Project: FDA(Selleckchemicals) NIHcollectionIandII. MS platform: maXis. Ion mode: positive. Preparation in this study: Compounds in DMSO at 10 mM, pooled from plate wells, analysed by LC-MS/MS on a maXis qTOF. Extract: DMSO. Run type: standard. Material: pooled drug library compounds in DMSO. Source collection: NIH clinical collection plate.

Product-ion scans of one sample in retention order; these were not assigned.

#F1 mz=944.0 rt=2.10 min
over 30%: m/z 944.0
5 to 30%: m/z 387.5 411.5 715.6 898.9 943.9 944.2
up to 5%: m/z 246.9 756.9 790.0 816.3 896.0 930.3 941.3 941.5 943.7 944.3

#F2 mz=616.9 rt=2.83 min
over 30%: m/z 320.0 321.9 338.0
5 to 30%: m/z 66.2 180.8 226.2 285.0 315.0 315.2 317.0 319.2 321.0 338.3 340.0 360.3 362.0 393.3 452.4 467.4 486.4 609.9
up to 5%: m/z 322.9 339.0

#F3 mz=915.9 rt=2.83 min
over 30%: m/z 320.0 321.9 338.0 616.9 618.9
5 to 30%: m/z 157.0 227.0 279.9 317.0 321.0 321.2 333.4 339.0 340.0 341.3 360.5 493.9 533.0 617.9 618.4 619.9 620.9 621.9 622.9 642.3 763.4 772.4 790.0

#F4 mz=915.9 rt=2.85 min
over 30%: m/z 320.0 321.9 338.0 616.9 618.9
5 to 30%: m/z 198.4 227.1 316.9 321.0 322.0 323.0 340.0 354.0 361.0 431.9 466.4 532.9 614.9 617.9 619.1 619.9 620.9 630.9 631.9 678.0 682.9 773.9 790.0

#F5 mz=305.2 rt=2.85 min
over 30%: m/z 227.1 305.2
5 to 30%: m/z 120.1 121.1 122.1 151.0 188.0 228.1 229.1 275.9 277.4 281.4
up to 5%: m/z 58.3 75.1 75.5 112.0 165.5 181.0 191.0 210.2 233.0 257.4 275.1 289.1 290.9 293.0 303.1 305.1

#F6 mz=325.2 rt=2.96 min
over 30%: m/z 325.2
5 to 30%: m/z 72.8 94.3 110.1 136.9 161.1 167.1 174.1 182.1 184.1 196.1 196.5 197.1 199.1 210.1 213.1 224.0 251.1 264.9 269.2 277.2 278.9 283.9 285.9 286.3 307.2 323.2 324.9

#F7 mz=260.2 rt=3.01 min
over 30%: m/z 260.2
5 to 30%: m/z 118.1 124.1 125.1 163.1 199.1
up to 5%: m/z 56.1 63.3 69.8 82.0 91.1 99.7 107.0 109.0 110.0 119.1 121.0 122.0 167.0 185.1 189.6 193.0 200.1 202.6 223.1 236.4 237.0 255.1

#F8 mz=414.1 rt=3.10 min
over 30%: m/z 414.1
5 to 30%: m/z 172.0 182.0 310.1
up to 5%: m/z 126.5 128.0 149.0 183.0 184.0 251.9 254.1 255.0 257.0 260.0 273.4 283.0 296.1 296.6 309.1 311.1 313.1 336.6 337.0 339.3 362.6 409.1 411.3 414.2

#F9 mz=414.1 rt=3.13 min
over 30%: m/z 414.1
5 to 30%: m/z 172.0 182.0 310.1
up to 5%: m/z 59.6 128.0 144.1 162.0 178.0 183.0 184.0 189.3 204.0 238.0 255.0 296.5 297.1 308.1 309.1 318.0 343.9 365.0 365.6 368.1 372.2 381.0 413.8 414.2

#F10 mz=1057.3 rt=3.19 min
over 30%: m/z 398.1 540.2
5 to 30%: m/z 165.1 182.0 239.0 399.1 400.1 541.2 1057.3
up to 5%: m/z 241.6

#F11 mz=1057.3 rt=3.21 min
over 30%: m/z 398.1 540.2 541.2
5 to 30%: m/z 165.1 165.1 181.0 182.0 239.0 240.0 241.0 271.1 278.6 292.2 357.1 368.1 399.1 400.1 426.2 443.9 467.1 502.9 542.2 554.7 683.2 732.1 945.0 1054.3 1057.3

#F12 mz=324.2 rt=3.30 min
over 30%: m/z 324.2
5 to 30%: m/z 55.5 129.1 182.1 196.9 214.1 215.0 251.1 322.3

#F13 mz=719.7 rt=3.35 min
over 30%: m/z 448.9 702.7
5 to 30%: m/z 68.1 108.0 140.1 210.0 217.9 264.9 285.2 291.6 294.0 295.0 321.9 323.0 372.8 384.8 420.9 428.8 447.8 448.1 449.8 471.7 547.7 548.8 549.1 575.8 659.0 703.7

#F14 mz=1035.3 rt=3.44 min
over 30%: m/z 535.1 677.2
5 to 30%: m/z 114.0 143.1 160.0 164.8 165.1 239.1 257.1 283.1 283.2 284.2 287.1 301.1 315.1 316.1 348.1 350.1 394.1 473.1 491.1 492.1 517.1 536.1 537.1 678.2 679.2 1035.3

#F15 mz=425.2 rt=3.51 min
over 30%: m/z 425.2
up to 5%: m/z 72.6 127.2 133.0 178.1 207.0 211.9 228.6 251.2 254.5 294.0 317.8 324.2 371.3 371.4 371.9 419.2 421.0 425.3 425.5

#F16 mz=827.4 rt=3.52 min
over 30%: m/z 425.2 827.4
5 to 30%: m/z 426.2 443.2
up to 5%: m/z 427.2 444.2

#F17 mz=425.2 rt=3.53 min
over 30%: m/z 425.2
up to 5%: m/z 161.5 210.2 215.2 251.2 340.0 363.8 423.4 424.9 425.0 425.3 425.4

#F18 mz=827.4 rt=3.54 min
over 30%: m/z 425.2
5 to 30%: m/z 426.2 443.2 827.4
up to 5%: m/z 302.1 444.2 445.2 448.8 472.9

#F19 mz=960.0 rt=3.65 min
over 30%: m/z 960.0
5 to 30%: m/z 125.9 235.1 269.0 295.1 425.2 433.3 518.8 682.3 697.6 787.8 830.4 835.7 857.6 881.8 892.3 895.3 915.0 958.0

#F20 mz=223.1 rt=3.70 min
over 30%: m/z 191.0 207.0 209.0 223.1
5 to 30%: m/z 78.6 81.9 99.1 109.5 117.0 118.9 119.1 133.1 137.1 142.9 147.1 151.0 153.1 166.1 170.0 175.2 180.0 189.0 190.9 194.0 197.0 203.2 208.0 211.0

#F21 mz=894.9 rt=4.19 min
over 30%: m/z 478.9 480.9 494.9 496.9 498.9 892.9 894.9
5 to 30%: m/z 168.1 191.0 203.0 205.1 283.0 292.5 379.0 381.0 476.9 477.9 479.9 481.9 482.9 483.9 495.9 497.9 499.9 500.9 765.4 890.9 891.9

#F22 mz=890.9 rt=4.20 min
over 30%: m/z 476.9 478.9 494.9 496.9 498.9 890.9
5 to 30%: m/z 143.0 162.0 162.9 191.0 201.1 204.0 379.0 477.9 479.9 480.9 485.4 495.9 497.9 670.9 672.4 674.6 691.7 746.3 752.2 776.0 807.2 811.1

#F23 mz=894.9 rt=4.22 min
over 30%: m/z 476.9 478.9 480.9 494.9 496.9 498.9 892.9 894.9
5 to 30%: m/z 162.0 203.0 286.0 293.0 379.0 381.0 477.9 479.9 481.0 481.9 482.9 484.9 495.9 497.9 499.9 500.9 774.8 890.9 891.9 892.8

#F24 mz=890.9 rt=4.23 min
over 30%: m/z 476.9 478.9 480.9 494.9 495.9 496.9 498.9
5 to 30%: m/z 168.1 198.9 203.0 346.9 362.8 379.0 381.0 469.1 477.9 478.0 479.9 481.9 488.2 497.1 497.9 500.9 744.8 750.9 785.3 800.6 890.9

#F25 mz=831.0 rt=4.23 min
over 30%: m/z 415.0 417.0 419.0
5 to 30%: m/z 159.0 161.0 416.0 418.0
up to 5%: m/z 413.3 420.0 421.0

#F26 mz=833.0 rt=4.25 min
over 30%: m/z 415.0 417.0 419.0
5 to 30%: m/z 159.0 161.0 416.0 418.0 420.0 421.0
up to 5%: m/z 229.0

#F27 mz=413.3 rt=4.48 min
over 30%: m/z 159.0
5 to 30%: m/z 48.4 107.7 121.9 142.2 158.1 161.0 212.0 284.0 328.9 330.9
up to 5%: m/z 87.6 103.1 155.2 160.0 331.1 334.1 338.5 413.3

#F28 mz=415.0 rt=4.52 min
over 30%: m/z 159.0 415.0
5 to 30%: m/z 160.0 161.0 162.0 173.1 413.3
up to 5%: m/z 103.6 104.7 123.0 161.5 223.1 227.0 279.2 285.5 324.9 348.3 373.1 414.9 415.1

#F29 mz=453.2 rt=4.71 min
over 30%: m/z 453.2
5 to 30%: m/z 159.0
up to 5%: m/z 283.2 284.9 288.9 306.0 321.0 365.9 410.8 453.2

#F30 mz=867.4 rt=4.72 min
over 30%: m/z 453.2 454.2
5 to 30%: m/z 455.2
up to 5%: m/z 424.8 456.2

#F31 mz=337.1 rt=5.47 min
over 30%: m/z 337.1
up to 5%: m/z 52.4 57.9 93.9 125.9 181.0 235.8 274.9 286.9 299.4 300.9 329.4 335.1 337.2 337.2

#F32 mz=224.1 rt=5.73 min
over 30%: m/z 209.1 224.1
5 to 30%: m/z 137.0 138.0 142.0 143.0 143.9 144.0 151.1 157.0 161.0 168.9 180.1 180.1 181.1 188.0 188.5 195.1 202.0 205.9 208.1 209.1 210.1 222.1 223.9
up to 5%: m/z 185.0

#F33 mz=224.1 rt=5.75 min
over 30%: m/z 224.1
5 to 30%: m/z 208.1 209.1
up to 5%: m/z 53.8 59.1 73.3 94.6 100.5 102.0 105.6 119.2 133.7 144.0 149.8 157.0 165.1 173.5 180.1 181.1 182.0 183.1 188.4 196.1 202.1 207.2 210.1 222.1 224.2

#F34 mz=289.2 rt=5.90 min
over 30%: m/z 233.1 289.2
up to 5%: m/z 55.1 70.2 78.6 118.5 125.7 135.0 135.0 159.0 165.0 177.0 193.3 195.0 196.2 203.1 221.9 231.0 231.6 234.1 235.1 242.1 254.6 273.2 276.9 288.9 289.1 289.4

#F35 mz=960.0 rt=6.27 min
over 30%: m/z 960.0
5 to 30%: m/z 108.0 226.9 243.9 622.9 725.7 832.6 893.3 912.7
up to 5%: m/z 87.5 231.1 335.2 623.2 649.1 652.1 736.0 748.9 817.9 844.2 857.3 896.0

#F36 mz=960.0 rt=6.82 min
over 30%: m/z 960.0
5 to 30%: m/z 159.0 227.0 228.0 243.9 301.2 327.2 329.2 414.5 456.9 576.8 848.2 854.8 872.5 872.6 892.6 894.9 914.0 917.0 927.4 960.1

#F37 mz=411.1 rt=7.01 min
over 30%: m/z 411.1
5 to 30%: m/z 83.6 258.9 270.9 319.6 370.9 372.2
up to 5%: m/z 222.9 302.1 309.2 364.2 393.3 409.5

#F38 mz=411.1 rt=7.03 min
over 30%: m/z 411.1
up to 5%: m/z 111.3 147.1 200.4 218.1 235.2 240.9 250.6 297.1 301.1 326.4 342.6 346.1 349.3 350.9 361.3 370.0 371.2 374.8 375.2 386.9 390.2 393.3 411.3

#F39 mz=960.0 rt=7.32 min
over 30%: m/z 960.0
5 to 30%: m/z 159.0 227.0 227.9 505.9 572.7 778.9 866.7 880.9 889.3 916.6

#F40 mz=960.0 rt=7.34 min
over 30%: m/z 960.0
5 to 30%: m/z 135.0 227.0 455.3 567.7 613.9 695.0 796.9 836.5 862.2 864.7 877.0 886.2 898.8 900.7 902.5 907.8 916.6 917.3 958.0 960.1

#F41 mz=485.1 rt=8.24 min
over 30%: m/z 485.1
up to 5%: m/z 127.9 186.8 218.0 275.7 311.3 340.7 341.8 353.3 382.3 404.5 408.0 410.9 483.4 484.9 485.3 485.4

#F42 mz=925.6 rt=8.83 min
over 30%: m/z 922.0 923.0
5 to 30%: m/z 227.0 924.0 925.6
up to 5%: m/z 243.9 335.1 352.9 362.9 404.8 638.1 854.3 856.3 872.7 920.7 923.1

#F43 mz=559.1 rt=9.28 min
over 30%: m/z 559.1
up to 5%: m/z 131.1 141.6 226.9 227.0 267.1 285.9 301.2 302.2 305.2 322.9 358.9 361.8 366.9 367.2 373.1 420.9 424.4 438.7 446.9 489.8 529.8 543.8 543.9 555.3 557.4 559.4 559.4

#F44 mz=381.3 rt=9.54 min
over 30%: m/z 381.3
5 to 30%: m/z 227.0 235.1 244.5 281.9 293.4 303.9 379.3

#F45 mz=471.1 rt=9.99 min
over 30%: m/z 172.1 471.1
5 to 30%: m/z 116.1 184.9 216.0 219.3 270.0 271.0 272.6 320.9 327.0 336.9 362.9 425.2 439.2 468.4 469.2 469.3 469.4 471.3
up to 5%: m/z 469.4

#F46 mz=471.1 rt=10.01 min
over 30%: m/z 471.1
5 to 30%: m/z 116.1 172.1 288.0
up to 5%: m/z 128.1 153.2 162.5 166.1 173.1 174.1 175.1 180.9 268.0 268.8 286.0 289.0 299.0 314.8 336.9 337.3 341.6 351.2 395.2 434.3 457.1 469.3 469.4 471.3

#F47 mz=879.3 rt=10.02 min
over 30%: m/z 471.1 473.1
5 to 30%: m/z 116.1 172.1 227.0 288.0 407.0 442.8 472.1 474.1 475.1 608.9
up to 5%: m/z 49.3 172.1 228.0 290.0 294.9 321.7 349.0 354.9 356.1 364.5 395.2 467.5 471.9 473.0 476.1 678.8

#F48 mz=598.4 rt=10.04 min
over 30%: m/z 227.0 598.4
5 to 30%: m/z 159.0 177.1 221.1 232.1 265.2 362.9 401.3 430.9 431.9 447.9 471.3 498.3 540.8 562.3 562.9 566.9 569.3 587.4 595.9 596.6 598.8

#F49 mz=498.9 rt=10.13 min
over 30%: m/z 159.0 226.9
5 to 30%: m/z 161.0 185.9 228.0 308.0 362.9 430.9 433.0 478.6 496.3

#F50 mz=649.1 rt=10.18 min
over 30%: m/z 362.9 649.1
5 to 30%: m/z 159.0 175.9 214.1 227.0 227.9 242.9 252.9 259.1 294.2 306.9 319.1 325.5 339.0 374.9 393.3 397.9 420.9 427.0 430.9 442.9 447.9 577.9 591.1 647.4 649.0 649.5

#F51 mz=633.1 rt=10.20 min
over 30%: m/z 633.1
5 to 30%: m/z 227.0 362.9 430.9
up to 5%: m/z 118.6 159.0 193.1 227.9 287.0 294.9 333.8 364.9 365.0 372.4 424.9 431.9 484.2 498.9 499.9 532.9 598.4 631.0 631.4 632.8 633.3 633.4 633.5 633.5
